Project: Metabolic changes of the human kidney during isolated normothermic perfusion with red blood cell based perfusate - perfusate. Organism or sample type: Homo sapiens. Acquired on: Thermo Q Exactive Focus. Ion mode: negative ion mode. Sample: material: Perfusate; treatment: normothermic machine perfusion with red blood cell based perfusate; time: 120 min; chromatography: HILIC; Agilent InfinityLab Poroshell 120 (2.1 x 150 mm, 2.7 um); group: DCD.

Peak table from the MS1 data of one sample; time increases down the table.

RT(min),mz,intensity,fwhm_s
14.59,583.975,5.1e4,162
14.59,119.071,3.9e4,2
14.60,174.895,2.0e5,7
14.63,175.018,2.0e5,2
14.63,119.069,5.2e4,18
14.64,174.896,1.9e5,4
14.65,174.908,4.3e4,5
14.65,125.900,3.3e4,3
14.67,272.888,1.3e5,283
14.67,74.033,4.2e4,563
14.67,118.999,4.5e4,7
14.68,76.970,5.6e4,4
14.68,136.991,5.2e4,11
14.68,80.975,1.4e5,23
14.70,78.958,2.1e5,2
14.70,174.893,1.5e5,3
14.73,76.970,5.4e4,4
14.74,78.958,2.1e5,5
14.75,90.028,6.5e4,16
14.76,173.958,2.9e4,54
14.76,156.894,3.5e4,37
14.77,119.070,4.8e4,5
14.77,175.021,9.8e4,3
14.77,98.967,3.8e4,8
14.78,115.007,2.4e5,175
14.81,78.958,1.9e5,10
14.83,174.893,1.7e5,3
14.83,125.900,4.3e4,12
14.86,174.907,3.7e4,6
14.87,175.019,1.8e5,1
14.88,174.895,2.0e5,25
14.90,196.903,3.1e4,3
14.91,125.900,3.9e4,6
14.94,115.040,1.2e5,140
14.96,76.970,6.0e4,5
14.96,174.907,3.1e4,6
14.97,80.975,1.3e5,6
14.99,125.900,3.7e4,5
15.00,78.958,2.1e5,11
15.04,78.959,1.6e5,2
15.04,76.970,6.2e4,16
15.06,175.022,3.8e4,4
15.06,199.957,3.3e4,51
15.07,174.907,4.2e4,6
15.08,78.958,2.0e5,13
15.09,125.900,4.0e4,6
15.12,78.958,1.7e5,7
15.12,156.895,3.0e4,20
15.14,90.028,4.9e4,48
15.14,125.900,3.3e4,4
15.15,174.893,1.6e5,3
15.19,123.022,8.2e4,125
15.20,175.006,4.0e4,14
15.21,78.958,1.8e5,9
15.21,175.017,1.6e5,3
15.22,125.900,3.8e4,6
15.25,78.958,1.9e5,4
15.27,175.017,1.7e5,8
15.27,196.903,3.0e4,17
15.27,78.958,1.6e5,4
15.27,80.975,1.3e5,207
15.27,125.900,4.2e4,3
15.30,125.900,3.5e4,3
15.32,88.040,9.3e4,132
15.33,175.006,3.7e4,12
15.34,76.970,6.0e4,6
15.35,78.958,1.8e5,14
15.39,125.900,3.5e4,7
15.40,119.070,4.7e4,12
15.41,76.970,6.1e4,7
15.41,85.029,5.2e4,62
15.48,174.895,1.7e5,10
15.51,76.970,5.6e4,4
15.52,174.893,1.7e5,4
15.54,174.907,3.5e4,10
15.54,175.017,1.7e5,2
15.55,118.999,4.7e4,5
15.55,191.056,3.1e4,17
15.56,78.959,1.7e5,14
15.56,76.970,5.7e4,1
15.57,125.900,3.7e4,11
15.57,174.895,1.8e5,7
15.58,196.903,3.0e4,4
15.62,174.893,1.4e5,2
15.64,76.970,7.0e4,8
15.64,125.900,3.7e4,7
15.66,188.059,3.5e4,82
15.68,174.894,1.8e5,5
15.68,78.958,1.8e5,5
15.71,125.900,3.5e4,3
15.72,196.903,3.8e4,11
15.73,76.970,6.5e4,3
15.75,174.893,1.5e5,3
15.75,125.900,3.4e4,3
15.75,78.958,1.8e5,8
15.75,175.006,3.7e4,10
15.77,175.020,1.7e5,4
15.78,78.958,1.6e5,9
15.81,174.900,4.8e4,10
15.81,125.900,3.3e4,5
15.82,174.908,3.4e4,5
15.84,175.017,1.8e5,8
15.84,119.069,5.5e4,6
15.84,175.006,3.0e4,18
15.86,78.958,1.8e5,5
15.86,85.029,4.8e4,22
15.88,125.900,3.7e4,4
15.90,118.999,4.6e4,14
15.90,78.959,1.1e5,3
15.92,125.900,3.8e4,7
15.93,78.958,1.5e5,5
15.95,174.899,4.6e4,9
15.96,174.900,4.0e4,6
15.98,119.001,5.3e4,11
15.99,76.970,5.9e4,5
16.00,140.121,6.1e4,21
16.01,236.971,3.2e4,9
16.02,183.130,1.7e5,22
16.02,78.959,1.1e5,3
16.02,78.958,1.7e5,6
16.02,174.893,1.5e5,3
16.02,187.098,3.0e4,271
16.03,125.900,3.6e4,4
16.04,175.019,1.7e5,11
16.04,76.970,5.7e4,3
16.05,85.029,5.1e4,177
16.06,185.140,7.1e4,24
16.07,76.970,5.4e4,1
16.07,174.908,4.2e4,6
16.07,272.882,3.4e4,6
16.07,119.070,4.4e4,5
16.08,76.970,5.5e4,4
16.14,115.040,1.3e5,272
16.17,175.019,1.6e5,21
16.17,119.069,5.4e4,4
16.17,174.893,1.2e5,5
16.18,76.970,6.3e4,3
16.19,174.900,5.2e4,15
16.20,159.078,3.1e4,9
16.24,125.900,3.8e4,10
16.25,78.958,1.5e5,12
16.25,175.017,1.5e5,3
16.27,276.887,4.6e4,218
16.29,118.999,4.8e4,4
16.31,174.894,1.6e5,3
16.31,96.977,9.5e4,78
16.32,174.908,3.8e4,10
16.33,146.101,1.1e5,29
16.34,174.896,1.4e5,4
16.34,159.078,3.1e4,2
16.35,119.069,5.3e4,8
16.36,125.900,3.0e4,7
16.37,119.071,4.0e4,3
16.38,78.958,1.5e5,4
16.39,175.021,9.7e4,2
16.41,174.900,4.9e4,12
16.42,78.958,1.4e5,11
16.42,125.900,4.5e4,3
16.43,76.970,6.9e4,18
16.44,174.894,1.6e5,5
16.44,193.024,4.1e4,287
16.47,88.988,1.3e5,36
16.47,125.900,3.1e4,5
16.48,111.009,6.5e4,189
16.48,199.957,3.4e4,9
16.49,156.894,3.0e4,4
16.50,175.019,1.5e5,4
16.52,76.970,5.9e4,2
16.55,175.018,1.5e5,4
16.55,78.959,1.3e5,9
16.55,76.970,5.9e4,3
16.56,151.040,4.0e4,436
16.56,78.958,1.7e5,4
16.59,174.894,1.5e5,8
16.59,118.999,5.3e4,5
16.61,124.040,6.7e4,374
16.62,125.900,3.2e4,9
16.64,78.958,1.6e5,7
16.64,76.970,6.7e4,5
16.64,175.020,1.3e5,2
16.66,119.070,5.2e4,3
16.68,78.958,1.4e5,4
16.69,90.028,5.0e4,187
16.69,175.021,1.1e5,3
16.69,119.071,4.1e4,3
16.70,76.970,6.5e4,8
16.71,174.893,1.4e5,6
16.73,358.906,4.6e4,224
16.73,174.900,3.9e4,8
16.75,125.900,3.6e4,10
16.76,175.005,3.5e4,12
16.81,118.999,4.9e4,7
16.82,162.982,7.9e4,600
16.82,174.895,1.5e5,6
16.82,78.958,1.4e5,4
16.83,119.000,5.1e4,1
16.85,76.970,6.7e4,3
16.89,78.958,1.4e5,15
16.89,125.900,3.4e4,9
16.90,175.018,1.5e5,12
